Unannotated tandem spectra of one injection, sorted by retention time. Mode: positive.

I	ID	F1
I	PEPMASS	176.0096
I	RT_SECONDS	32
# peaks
{77.001, 10}, {86.004, 29}, {86.995, 12}, {87.997, 3}, {94.943, 6}
{95.009, 100}, {98.042, 5}, {104.016, 44}, {109.947, 4}, {110.853, 3}
{116.007, 29}, {125.010, 3}, {136.955, 2}, {146.007, 6}, {159.002, 4}
$$$$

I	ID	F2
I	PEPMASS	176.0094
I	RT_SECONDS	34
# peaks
{77.002, 12}, {77.991, 4}, {85.938, 7}, {86.006, 36}, {86.995, 25}
{95.008, 100}, {96.012, 10}, {97.999, 8}, {101.997, 2}, {103.951, 3}
{104.014, 38}, {105.013, 5}, {107.003, 4}, {116.009, 20}, {117.001, 6}
{125.011, 17}, {156.990, 3}
$$$$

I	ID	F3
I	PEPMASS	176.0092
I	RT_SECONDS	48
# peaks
{77.007, 9}, {79.023, 5}, {86.004, 4}, {86.978, 6}, {86.993, 15}
{95.009, 100}, {95.122, 6}, {97.005, 5}, {100.005, 6}, {102.015, 4}
{104.015, 12}, {106.006, 4}, {107.002, 5}, {116.006, 34}, {119.159, 3}
{120.146, 5}, {125.009, 8}, {146.007, 7}
$$$$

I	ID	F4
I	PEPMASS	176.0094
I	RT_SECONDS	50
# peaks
{76.999, 7}, {86.004, 22}, {86.995, 7}, {95.008, 100}, {95.082, 7}
{96.014, 7}, {102.955, 8}, {104.014, 29}, {107.004, 14}, {116.006, 20}
{120.962, 6}, {125.009, 14}, {134.986, 5}, {136.956, 3}
$$$$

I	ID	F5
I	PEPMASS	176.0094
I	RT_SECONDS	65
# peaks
{86.003, 32}, {86.989, 7}, {95.009, 100}, {102.947, 5}, {103.992, 10}
{104.013, 33}, {107.003, 13}, {107.991, 6}, {116.003, 18}, {117.005, 10}
{118.947, 4}, {146.007, 11}
$$$$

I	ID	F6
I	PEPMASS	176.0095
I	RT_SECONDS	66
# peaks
{76.998, 13}, {77.992, 8}, {80.975, 8}, {86.003, 43}, {86.995, 20}
{87.997, 11}, {95.009, 100}, {96.000, 8}, {104.015, 17}, {104.945, 4}
{116.007, 43}, {123.027, 6}, {125.010, 18}, {146.010, 5}
$$$$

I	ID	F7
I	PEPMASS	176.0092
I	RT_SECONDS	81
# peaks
{77.000, 13}, {77.996, 8}, {85.987, 10}, {86.003, 44}, {86.116, 8}
{86.991, 7}, {87.999, 10}, {89.997, 8}, {95.009, 100}, {103.989, 10}
{104.015, 73}, {104.947, 8}, {116.008, 27}, {118.992, 8}, {125.015, 11}
{136.819, 7}, {137.004, 10}, {146.004, 6}
$$$$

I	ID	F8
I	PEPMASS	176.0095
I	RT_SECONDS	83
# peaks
{86.005, 61}, {86.995, 61}, {95.007, 100}, {96.000, 46}, {104.014, 81}
{106.997, 23}, {108.847, 15}, {116.006, 21}, {118.001, 18}, {125.011, 33}
{137.000, 22}, {137.077, 15}, {146.007, 24}, {147.005, 14}
$$$$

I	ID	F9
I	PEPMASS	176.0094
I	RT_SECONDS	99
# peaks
{77.031, 5}, {79.982, 3}, {86.004, 61}, {86.994, 8}, {95.008, 100}
{97.991, 10}, {98.984, 8}, {104.013, 36}, {106.009, 5}, {107.000, 6}
{107.893, 3}, {116.005, 35}, {125.012, 8}, {146.012, 18}, {156.985, 7}
$$$$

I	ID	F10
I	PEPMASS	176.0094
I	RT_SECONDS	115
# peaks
{76.998, 17}, {86.003, 100}, {86.053, 5}, {86.993, 26}, {95.007, 64}
{95.053, 7}, {95.112, 13}, {97.001, 9}, {98.983, 9}, {102.953, 7}
{104.014, 31}, {107.003, 13}, {108.008, 11}, {116.006, 82}, {116.154, 13}
{125.012, 22}, {127.006, 30}, {137.000, 9}, {146.008, 34}
$$$$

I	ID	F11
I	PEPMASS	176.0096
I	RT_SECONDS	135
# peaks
{72.992, 13}, {76.987, 15}, {76.999, 24}, {80.983, 10}, {86.004, 93}
{86.107, 11}, {86.990, 14}, {87.935, 6}, {87.999, 22}, {95.008, 100}
{96.012, 9}, {97.999, 6}, {102.951, 5}, {104.013, 71}, {108.000, 12}
{116.005, 27}, {117.998, 13}, {125.012, 9}, {146.013, 8}
$$$$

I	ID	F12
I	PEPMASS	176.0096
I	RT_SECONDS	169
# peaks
{77.001, 14}, {78.988, 6}, {86.007, 12}, {86.992, 8}, {95.010, 100}
{95.998, 16}, {104.012, 13}, {105.016, 7}, {106.074, 3}, {107.001, 5}
{116.009, 12}, {118.993, 10}, {125.011, 7}, {136.999, 5}
$$$$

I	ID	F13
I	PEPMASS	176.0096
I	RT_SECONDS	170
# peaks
{72.981, 4}, {76.998, 14}, {85.970, 6}, {86.004, 48}, {87.997, 12}
{95.010, 100}, {97.007, 8}, {104.015, 32}, {107.000, 8}, {116.005, 27}
{125.011, 18}, {136.996, 7}, {146.004, 17}
$$$$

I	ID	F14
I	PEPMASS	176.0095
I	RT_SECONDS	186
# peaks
{86.005, 54}, {86.979, 11}, {86.997, 24}, {94.974, 9}, {95.009, 100}
{95.997, 23}, {104.014, 63}, {105.963, 5}, {107.000, 11}, {116.005, 59}
{117.011, 15}, {118.950, 8}, {146.007, 24}
$$$$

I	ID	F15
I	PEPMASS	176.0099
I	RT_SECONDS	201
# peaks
{86.005, 8}, {91.885, 9}, {95.008, 100}, {95.984, 8}, {102.950, 5}
{104.014, 19}, {105.018, 13}, {106.004, 11}, {107.005, 15}, {108.012, 7}
{108.993, 7}, {113.019, 8}, {116.006, 23}, {118.002, 8}
$$$$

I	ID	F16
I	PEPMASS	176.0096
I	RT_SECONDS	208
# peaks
{76.997, 8}, {77.989, 9}, {86.004, 6}, {95.010, 100}, {97.009, 10}
{104.015, 71}, {109.009, 6}, {116.003, 19}, {125.008, 7}, {146.009, 11}
$$$$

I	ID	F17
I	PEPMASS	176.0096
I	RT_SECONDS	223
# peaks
{86.003, 30}, {88.938, 6}, {95.008, 100}, {104.014, 21}, {105.013, 8}
{116.005, 27}, {117.876, 5}, {125.011, 10}, {126.015, 5}, {146.007, 13}
$$$$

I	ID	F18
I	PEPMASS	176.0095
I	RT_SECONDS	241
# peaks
{76.999, 6}, {85.865, 7}, {86.005, 29}, {95.009, 100}, {96.009, 7}
{104.013, 31}, {116.006, 32}, {117.003, 10}, {125.009, 12}, {137.001, 9}
$$$$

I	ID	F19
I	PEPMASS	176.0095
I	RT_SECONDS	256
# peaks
{76.999, 11}, {86.004, 56}, {86.993, 30}, {87.990, 12}, {95.012, 100}
{96.003, 9}, {100.984, 9}, {104.014, 50}, {104.053, 11}, {107.986, 5}
{116.006, 60}, {118.948, 9}, {125.010, 30}, {137.182, 12}, {146.005, 44}
$$$$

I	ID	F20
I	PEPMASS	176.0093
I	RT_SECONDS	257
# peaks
{76.998, 7}, {77.986, 8}, {86.007, 54}, {86.994, 10}, {95.009, 100}
{96.009, 13}, {104.014, 58}, {107.989, 9}, {116.007, 86}, {124.947, 6}
{125.011, 22}, {126.002, 9}, {127.043, 4}, {134.976, 7}, {138.010, 7}
{146.008, 6}
$$$$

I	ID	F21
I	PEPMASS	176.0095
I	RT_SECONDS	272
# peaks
{79.022, 4}, {86.002, 21}, {86.993, 6}, {95.010, 100}, {96.916, 4}
{97.008, 7}, {100.983, 6}, {104.013, 22}, {115.957, 6}, {116.008, 4}
{125.015, 5}
$$$$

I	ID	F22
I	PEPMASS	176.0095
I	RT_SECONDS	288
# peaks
{76.991, 9}, {77.989, 6}, {79.022, 10}, {86.005, 43}, {86.995, 9}
{92.046, 7}, {95.009, 100}, {97.995, 10}, {98.920, 7}, {99.066, 4}
{104.015, 36}, {107.002, 9}, {107.020, 8}, {116.010, 9}, {116.995, 8}
{118.949, 4}, {125.009, 18}
$$$$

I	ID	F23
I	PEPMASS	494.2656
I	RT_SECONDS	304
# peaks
{105.067, 3}, {130.159, 6}, {132.080, 9}, {147.104, 70}, {148.111, 14}
{149.119, 20}, {150.122, 3}, {172.116, 3}, {187.132, 3}, {188.144, 5}
{189.146, 2}, {206.186, 2}, {319.232, 3}, {345.215, 2}, {375.164, 3}
{403.199, 3}, {404.205, 2}, {416.281, 6}, {417.219, 48}, {418.221, 36}
{419.230, 8}, {420.237, 4}, {434.287, 5}, {464.262, 3}, {476.247, 3}
{476.283, 2}, {477.262, 5}, {494.267, 100}
$$$$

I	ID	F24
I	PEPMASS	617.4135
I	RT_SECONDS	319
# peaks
{72.080, 48}, {81.072, 12}, {95.084, 13}, {109.100, 14}, {116.056, 25}
{128.105, 19}, {156.101, 29}, {199.108, 33}, {207.215, 19}, {217.198, 14}
{235.202, 19}, {249.108, 44}, {254.223, 18}, {306.276, 100}, {307.280, 19}
{324.287, 56}, {352.287, 47}, {370.296, 31}, {417.308, 12}, {435.319, 26}
{453.336, 24}, {522.348, 98}, {523.361, 17}, {540.364, 20}, {572.391, 13}
{582.373, 46}, {600.387, 100}, {601.382, 14}
$$$$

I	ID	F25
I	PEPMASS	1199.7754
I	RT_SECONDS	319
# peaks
{72.083, 33}, {74.062, 30}, {98.060, 14}, {106.051, 13}, {133.092, 13}
{148.059, 26}, {171.079, 15}, {199.071, 15}, {199.106, 27}, {217.191, 15}
{219.137, 13}, {235.207, 27}, {249.110, 45}, {252.231, 19}, {253.210, 17}
{296.124, 21}, {306.282, 89}, {307.285, 24}, {324.287, 53}, {352.286, 61}
{370.299, 18}, {435.317, 17}, {453.336, 13}, {522.353, 38}, {523.351, 19}
{582.370, 74}, {600.380, 100}, {601.384, 32}
$$$$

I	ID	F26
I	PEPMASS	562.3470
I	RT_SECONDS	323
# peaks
{109.102, 1}, {130.158, 15}, {162.071, 1}, {192.122, 1}, {249.083, 1}
{270.321, 1}, {277.177, 1}, {279.090, 1}, {291.168, 2}, {319.155, 1}
{336.111, 2}, {346.268, 2}, {373.281, 2}, {406.199, 5}, {423.282, 1}
{429.308, 1}, {431.298, 1}, {431.326, 2}, {447.319, 6}, {448.320, 3}
{457.297, 1}, {474.334, 2}, {475.311, 2}, {476.307, 1}, {518.318, 2}
{518.349, 2}, {519.357, 1}, {562.344, 100}
$$$$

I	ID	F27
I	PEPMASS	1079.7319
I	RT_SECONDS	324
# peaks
{72.082, 10}, {95.085, 7}, {168.135, 7}, {181.099, 7}, {196.133, 8}
{199.107, 28}, {201.123, 10}, {207.208, 6}, {235.207, 12}, {252.232, 8}
{253.212, 6}, {306.279, 52}, {307.278, 10}, {324.289, 7}, {334.274, 15}
{352.284, 21}, {353.287, 5}, {370.298, 5}, {407.323, 6}, {417.308, 6}
{435.320, 17}, {441.296, 5}, {453.335, 7}, {454.335, 7}, {522.353, 46}
{523.360, 6}, {540.365, 100}, {541.367, 25}
$$$$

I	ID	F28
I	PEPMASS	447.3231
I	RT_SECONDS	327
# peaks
{81.071, 30}, {82.077, 3}, {83.086, 3}, {93.070, 3}, {109.066, 43}
{109.107, 3}, {110.068, 8}, {113.004, 3}, {124.111, 2}, {130.158, 3}
{151.040, 7}, {155.106, 2}, {156.174, 3}, {180.069, 5}, {194.156, 14}
{208.170, 100}, {209.173, 10}, {210.174, 2}, {222.146, 4}, {226.180, 9}
{227.178, 2}
$$$$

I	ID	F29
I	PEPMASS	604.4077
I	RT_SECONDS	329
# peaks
{93.071, 12}, {103.039, 85}, {119.087, 8}, {121.065, 51}, {122.070, 8}
{131.071, 10}, {147.065, 15}, {147.082, 14}, {149.098, 16}, {159.083, 8}
{161.096, 9}, {163.110, 20}, {175.097, 27}, {191.098, 13}, {209.118, 13}
{219.120, 14}, {235.125, 21}, {247.207, 40}, {261.217, 9}, {291.235, 32}
{292.237, 10}, {297.160, 9}, {329.200, 11}, {335.261, 12}, {461.240, 26}
{587.388, 41}, {588.379, 12}, {604.411, 100}
$$$$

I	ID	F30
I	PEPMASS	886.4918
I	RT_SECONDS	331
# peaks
{109.065, 6}, {120.085, 6}, {148.114, 7}, {184.073, 8}, {324.156, 6}
{478.294, 11}, {518.326, 12}, {524.333, 12}, {536.346, 7}, {749.422, 49}
{750.411, 12}, {767.434, 58}, {768.440, 31}, {780.452, 11}, {781.480, 7}
{798.458, 39}, {799.478, 12}, {808.461, 44}, {809.465, 31}, {810.462, 8}
{826.463, 36}, {827.480, 21}, {850.471, 16}, {868.348, 7}, {868.478, 77}
{869.489, 47}, {870.491, 14}, {886.492, 100}
$$$$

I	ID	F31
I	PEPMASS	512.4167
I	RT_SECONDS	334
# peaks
{79.055, 10}, {89.061, 10}, {93.074, 8}, {95.085, 9}, {103.052, 5}
{109.069, 9}, {109.106, 10}, {123.052, 8}, {133.100, 8}, {134.087, 6}
{137.061, 10}, {137.100, 7}, {141.058, 12}, {155.070, 7}, {169.094, 10}
{175.152, 14}, {177.112, 6}, {179.116, 8}, {180.115, 7}, {183.107, 7}
{197.121, 10}, {221.155, 33}, {239.165, 100}, {240.168, 11}, {257.172, 8}
{327.205, 10}, {478.336, 6}, {495.398, 17}
$$$$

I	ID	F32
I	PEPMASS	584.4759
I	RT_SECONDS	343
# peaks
{85.097, 7}, {89.060, 32}, {93.066, 8}, {97.096, 7}, {114.126, 7}
{130.159, 45}, {134.093, 10}, {136.084, 7}, {145.101, 8}, {177.112, 22}
{185.060, 7}, {193.161, 7}, {198.233, 7}, {205.146, 8}, {265.170, 11}
{268.081, 6}, {279.235, 6}, {299.165, 7}, {302.293, 6}, {323.188, 7}
{349.252, 7}, {353.211, 7}, {369.214, 9}, {371.232, 14}, {399.264, 7}
{409.339, 7}, {567.456, 61}, {584.478, 100}
$$$$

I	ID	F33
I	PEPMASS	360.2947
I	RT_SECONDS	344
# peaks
{79.022, 100}, {81.072, 5}, {83.089, 6}, {93.073, 6}, {97.101, 9}
{100.077, 7}, {115.096, 6}, {121.068, 6}, {134.095, 7}, {149.134, 5}
{156.946, 6}, {170.159, 5}, {172.116, 4}, {175.073, 5}, {188.051, 4}
{189.059, 6}, {198.074, 4}, {211.136, 4}, {226.214, 5}, {232.090, 4}
{240.268, 8}, {247.244, 7}, {265.252, 17}, {277.103, 5}, {282.185, 5}
{282.222, 14}, {282.282, 59}, {283.293, 5}
$$$$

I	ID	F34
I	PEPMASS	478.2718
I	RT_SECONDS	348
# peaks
{110.096, 2}, {130.159, 3}, {133.089, 2}, {148.112, 2}, {165.106, 2}
{166.110, 2}, {174.121, 2}, {176.144, 3}, {179.119, 2}, {188.030, 2}
{188.146, 2}, {199.072, 1}, {207.178, 2}, {223.110, 2}, {238.103, 1}
{240.119, 3}, {241.129, 3}, {244.097, 2}, {265.160, 2}, {268.149, 1}
{283.172, 9}, {309.156, 2}, {325.182, 3}, {341.176, 1}, {419.243, 3}
{450.278, 3}, {451.279, 2}, {478.275, 100}
$$$$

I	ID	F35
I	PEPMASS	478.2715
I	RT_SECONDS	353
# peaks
{130.158, 2}, {148.112, 2}, {150.128, 3}, {152.145, 4}, {176.144, 5}
{189.095, 2}, {211.118, 4}, {222.110, 2}, {239.114, 4}, {240.116, 2}
{241.122, 10}, {244.099, 4}, {245.096, 3}, {255.138, 2}, {265.154, 4}
{281.133, 2}, {281.160, 4}, {283.134, 3}, {283.169, 17}, {311.161, 2}
{325.180, 4}, {341.178, 3}, {419.182, 2}, {419.235, 5}, {422.218, 5}
{450.278, 5}, {451.285, 2}, {478.273, 100}
$$$$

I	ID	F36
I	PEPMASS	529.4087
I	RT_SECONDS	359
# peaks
{127.035, 1}, {130.159, 22}, {131.164, 3}, {211.057, 1}, {269.112, 1}
{295.067, 1}, {304.768, 1}, {415.253, 1}, {472.272, 1}, {507.303, 1}
{512.394, 1}, {529.411, 100}
$$$$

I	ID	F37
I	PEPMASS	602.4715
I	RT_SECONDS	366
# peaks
{130.160, 100}, {131.163, 3}, {602.471, 13}
$$$$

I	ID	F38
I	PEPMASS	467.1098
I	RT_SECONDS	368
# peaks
{116.054, 5}, {128.140, 5}, {172.122, 4}, {177.111, 2}, {192.005, 7}
{197.996, 2}, {203.990, 2}, {206.005, 6}, {214.256, 2}, {216.045, 3}
{220.023, 2}, {223.977, 2}, {226.022, 2}, {230.015, 2}, {230.035, 2}
{231.986, 4}, {237.994, 7}, {247.047, 3}, {252.006, 2}, {262.027, 2}
{263.031, 2}, {303.066, 2}, {346.100, 2}, {359.127, 2}, {361.118, 3}
{389.152, 2}, {403.176, 11}, {467.111, 100}
$$$$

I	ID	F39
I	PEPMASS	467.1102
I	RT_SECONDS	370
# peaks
{103.955, 2}, {116.054, 4}, {128.144, 5}, {130.157, 5}, {135.927, 2}
{160.019, 3}, {172.117, 3}, {190.982, 2}, {192.002, 4}, {206.006, 5}
{218.010, 2}, {219.986, 3}, {220.019, 7}, {223.983, 4}, {231.981, 5}
{237.996, 3}, {248.055, 2}, {252.007, 5}, {281.044, 2}, {282.037, 3}
{283.046, 2}, {296.003, 2}, {299.043, 2}, {348.113, 3}, {403.106, 2}
{403.167, 8}, {404.165, 2}, {467.111, 100}
$$$$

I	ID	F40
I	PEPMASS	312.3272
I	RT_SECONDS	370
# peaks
{111.083, 6}, {130.156, 6}, {156.143, 5}, {191.103, 5}, {312.330, 100}
$$$$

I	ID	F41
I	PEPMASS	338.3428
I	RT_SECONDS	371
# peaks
{70.068, 7}, {72.047, 13}, {81.070, 14}, {83.084, 12}, {85.103, 7}
{86.059, 12}, {93.074, 12}, {97.101, 17}, {107.089, 8}, {109.106, 19}
{114.091, 8}, {123.113, 14}, {124.115, 6}, {125.096, 6}, {125.133, 8}
{128.105, 6}, {129.110, 5}, {135.118, 18}, {142.124, 13}, {149.132, 21}
{151.151, 7}, {163.147, 11}, {170.153, 11}, {265.257, 7}, {303.308, 24}
{304.319, 7}, {321.320, 25}, {338.347, 100}
$$$$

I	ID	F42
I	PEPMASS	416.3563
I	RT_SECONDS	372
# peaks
{79.022, 100}, {81.069, 9}, {93.073, 13}, {95.089, 22}, {100.076, 15}
{100.115, 8}, {109.102, 11}, {111.119, 9}, {121.101, 10}, {128.108, 7}
{135.121, 19}, {167.185, 8}, {181.066, 9}, {195.175, 8}, {226.213, 8}
{247.244, 7}, {279.263, 10}, {297.069, 7}, {299.180, 13}, {311.124, 23}
{312.103, 11}, {321.318, 27}, {322.319, 9}, {327.155, 7}, {338.342, 50}
{339.123, 26}, {340.123, 8}, {367.115, 14}
$$$$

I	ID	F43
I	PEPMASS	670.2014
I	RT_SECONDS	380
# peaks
{116.054, 13}, {128.145, 7}, {172.116, 11}, {205.007, 8}, {219.023, 4}
{236.996, 3}, {279.041, 2}, {281.041, 3}, {464.112, 11}, {465.116, 12}
{466.113, 100}, {467.115, 15}, {468.109, 17}, {670.199, 2}
$$$$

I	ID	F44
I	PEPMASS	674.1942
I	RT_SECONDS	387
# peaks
{116.053, 24}, {117.056, 6}, {118.049, 3}, {128.144, 15}, {129.150, 3}
{140.143, 4}, {172.115, 18}, {193.053, 3}, {205.006, 5}, {205.995, 3}
{207.003, 6}, {209.001, 4}, {223.012, 4}, {253.007, 3}, {279.036, 3}
{283.039, 4}, {285.035, 3}, {348.113, 3}, {464.112, 4}, {465.113, 8}
{466.111, 26}, {467.111, 45}, {468.108, 100}, {469.110, 91}, {470.105, 96}
{471.109, 15}, {472.099, 7}, {674.199, 5}
$$$$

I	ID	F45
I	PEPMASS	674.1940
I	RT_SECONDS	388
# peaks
{116.053, 17}, {117.058, 5}, {118.051, 3}, {128.144, 14}, {140.148, 3}
{172.117, 17}, {173.118, 6}, {174.111, 5}, {207.001, 5}, {209.002, 7}
{221.017, 5}, {231.036, 5}, {245.054, 2}, {249.048, 3}, {250.050, 2}
{281.040, 2}, {283.036, 3}, {464.113, 2}, {465.117, 5}, {466.110, 21}
{467.113, 33}, {468.107, 83}, {469.110, 100}, {470.044, 3}, {470.105, 84}
{471.112, 10}, {472.105, 7}, {674.194, 3}
$$$$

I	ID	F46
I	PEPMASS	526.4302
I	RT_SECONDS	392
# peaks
{85.103, 10}, {89.060, 45}, {95.050, 11}, {130.158, 100}, {131.072, 16}
{131.171, 8}, {133.086, 70}, {134.100, 10}, {141.160, 9}, {177.091, 9}
{177.115, 13}, {179.072, 23}, {180.071, 12}, {183.212, 19}, {215.997, 9}
{257.205, 10}, {265.166, 10}, {271.252, 12}, {283.183, 15}, {315.293, 14}
{327.213, 86}, {443.340, 11}, {479.178, 10}, {506.235, 12}, {509.410, 56}
{510.376, 8}, {510.435, 20}, {526.425, 14}
$$$$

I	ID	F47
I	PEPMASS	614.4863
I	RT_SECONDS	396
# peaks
{73.064, 10}, {81.035, 9}, {85.051, 11}, {89.061, 42}, {113.057, 10}
{116.054, 15}, {117.058, 9}, {118.049, 9}, {128.148, 10}, {133.086, 77}
{141.161, 11}, {172.119, 18}, {177.113, 19}, {204.088, 28}, {223.141, 10}
{227.191, 16}, {236.069, 14}, {238.059, 8}, {302.374, 8}, {371.223, 10}
{397.143, 10}, {397.246, 12}, {410.056, 12}, {415.251, 26}, {466.109, 12}
{597.459, 62}, {598.469, 14}, {614.491, 100}
$$$$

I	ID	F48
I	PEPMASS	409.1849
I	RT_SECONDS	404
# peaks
{89.041, 4}, {114.038, 3}, {116.053, 68}, {119.072, 4}, {128.145, 8}
{130.071, 3}, {130.163, 3}, {172.116, 100}, {173.119, 10}, {195.126, 4}
{204.088, 47}, {240.069, 5}, {376.361, 4}
$$$$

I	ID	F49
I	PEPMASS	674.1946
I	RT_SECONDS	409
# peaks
{116.051, 16}, {117.057, 4}, {128.142, 11}, {172.113, 21}, {193.998, 3}
{206.008, 3}, {207.003, 11}, {208.004, 5}, {208.993, 3}, {221.018, 3}
{231.032, 3}, {249.030, 3}, {251.016, 4}, {253.002, 4}, {283.038, 5}
{347.104, 3}, {392.165, 3}, {405.157, 3}, {435.117, 3}, {436.117, 3}
{466.108, 18}, {467.113, 32}, {468.105, 94}, {469.108, 100}, {470.102, 79}
{471.105, 23}, {472.106, 10}, {674.190, 5}
$$$$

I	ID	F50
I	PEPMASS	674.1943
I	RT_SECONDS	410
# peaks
{116.053, 29}, {118.050, 5}, {128.144, 19}, {129.147, 8}, {130.158, 3}
{140.139, 4}, {172.114, 9}, {173.117, 8}, {181.054, 4}, {207.002, 8}
{208.997, 9}, {217.025, 4}, {221.014, 4}, {222.026, 4}, {230.041, 4}
{253.007, 5}, {265.027, 4}, {285.037, 4}, {436.122, 8}, {465.126, 4}
{466.110, 24}, {467.112, 37}, {468.107, 77}, {469.107, 98}, {470.040, 6}
{470.102, 100}, {471.101, 20}, {472.104, 4}
$$$$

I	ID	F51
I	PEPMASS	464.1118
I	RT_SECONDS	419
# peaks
{115.921, 1}, {116.054, 4}, {117.057, 2}, {128.142, 9}, {132.929, 1}
{140.144, 10}, {143.003, 1}, {170.995, 1}, {172.113, 4}, {180.049, 1}
{181.034, 1}, {187.982, 2}, {189.005, 4}, {205.992, 2}, {221.972, 2}
{225.025, 3}, {227.043, 3}, {244.037, 1}, {245.048, 2}, {261.032, 2}
{278.031, 6}, {279.040, 6}, {280.042, 1}, {296.042, 2}, {315.076, 2}
{345.109, 5}, {354.173, 1}, {464.110, 100}
$$$$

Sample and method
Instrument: Maxis II HD Bruker q-TOF
Run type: standard
Material: 3-octyl-3,6-dihydro-1H-furo[3,4-c]furan-4-one
Title: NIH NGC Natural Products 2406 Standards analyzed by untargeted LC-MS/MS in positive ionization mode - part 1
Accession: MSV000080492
